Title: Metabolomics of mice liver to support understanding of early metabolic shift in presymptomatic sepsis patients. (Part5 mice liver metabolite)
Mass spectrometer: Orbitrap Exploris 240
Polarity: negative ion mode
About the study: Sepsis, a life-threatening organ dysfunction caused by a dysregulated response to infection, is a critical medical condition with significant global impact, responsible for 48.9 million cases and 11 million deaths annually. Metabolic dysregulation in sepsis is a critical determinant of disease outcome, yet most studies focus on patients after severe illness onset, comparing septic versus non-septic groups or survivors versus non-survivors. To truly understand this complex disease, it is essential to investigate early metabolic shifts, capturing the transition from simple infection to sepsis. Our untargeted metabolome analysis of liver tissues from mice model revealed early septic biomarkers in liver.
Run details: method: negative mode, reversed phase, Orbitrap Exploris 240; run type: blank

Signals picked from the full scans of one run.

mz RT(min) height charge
102.934 13.79 8.9e4 -
146.884 13.79 4.0e4 -
860.678 13.79 3.3e4 -
778.711 13.79 3.0e4 -
209.928 13.79 2.9e4 -
597.790 13.79 2.9e4 -
738.767 13.80 4.9e4 -
320.834 13.80 4.1e4 -
321.872 13.80 3.8e4 -
468.816 13.80 3.8e4 -
466.796 13.80 3.3e4 -
159.947 13.80 2.7e4 -
264.889 13.80 2.6e4 -
302.874 13.81 4.5e4 -
344.864 13.81 3.3e4 -
250.884 13.81 3.2e4 -
527.808 13.81 3.1e4 -
417.849 13.81 2.9e4 -
147.939 13.82 3.0e4 -
261.901 13.82 2.4e4 -
426.829 13.83 3.7e4 -
690.750 13.83 3.6e4 -
325.907 13.83 3.0e4 -
131.944 13.83 2.8e4 -
193.840 13.83 2.7e4 -
135.895 13.84 3.7e4 -
561.865 13.84 3.4e4 -
384.874 13.84 2.6e4 -
206.855 13.85 4.5e4 -
168.836 13.85 3.8e4 -
450.842 13.85 3.1e4 -
172.830 13.85 3.0e4 -
493.855 13.85 2.5e4 -
199.887 13.87 3.5e4 -
237.959 13.87 3.5e4 -
218.868 13.87 3.3e4 -
582.881 13.87 3.2e4 -
541.824 13.87 2.9e4 -
173.876 13.87 2.7e4 -
186.934 13.88 3.9e4 -
123.911 13.88 3.4e4 -
493.819 13.88 3.2e4 -
452.923 13.88 3.2e4 -
136.872 13.88 3.2e4 -
186.113 13.88 3.0e4 -
335.881 13.88 2.7e4 -
388.890 13.88 2.7e4 -
495.792 13.88 2.4e4 -
426.103 13.89 2.9e4 -
339.859 13.89 2.5e4 -
349.867 13.90 6.1e4 -
219.845 13.90 5.3e4 -
176.949 13.90 3.9e4 -
181.907 13.90 3.6e4 -
667.705 13.90 3.6e4 -
319.890 13.90 3.0e4 -
305.870 13.91 3.7e4 -
641.777 13.91 3.2e4 -
624.755 13.92 4.1e4 -
228.897 13.92 3.5e4 -
657.717 13.92 3.2e4 -
276.896 13.93 3.0e4 -
533.808 13.93 2.4e4 -
259.872 13.94 4.8e4 -
142.929 13.94 4.8e4 -
174.951 13.94 4.6e4 -
230.905 13.94 4.0e4 -
340.203 13.94 3.2e4 -
86.947 13.94 3.2e4 -
191.946 13.94 3.2e4 -
284.877 13.94 2.8e4 -
138.899 13.94 2.7e4 -
290.890 13.94 2.7e4 -
724.703 13.95 6.7e4 -
557.871 13.95 5.1e4 -
136.906 13.95 4.3e4 -
327.906 13.95 3.9e4 -
178.904 13.95 3.6e4 -
130.940 13.95 2.9e4 -
553.875 13.95 2.5e4 -
417.849 13.96 4.6e4 -
246.908 13.96 3.8e4 -
287.939 13.96 3.0e4 -
209.918 13.96 2.7e4 -
541.823 13.96 2.5e4 -
191.932 13.98 5.6e4 -
289.895 13.98 4.6e4 -
418.846 13.98 3.3e4 -
96.960 13.98 2.8e4 -
328.891 13.98 2.7e4 -
212.921 13.99 5.3e4 -
154.974 13.99 3.7e4 -
219.950 14.00 9.5e4 -
159.887 14.00 4.2e4 -
611.717 14.00 3.7e4 -
455.787 14.00 3.3e4 -
539.825 14.00 3.3e4 -
248.922 14.00 2.8e4 -
348.839 14.00 2.8e4 -
591.762 14.00 2.8e4 -
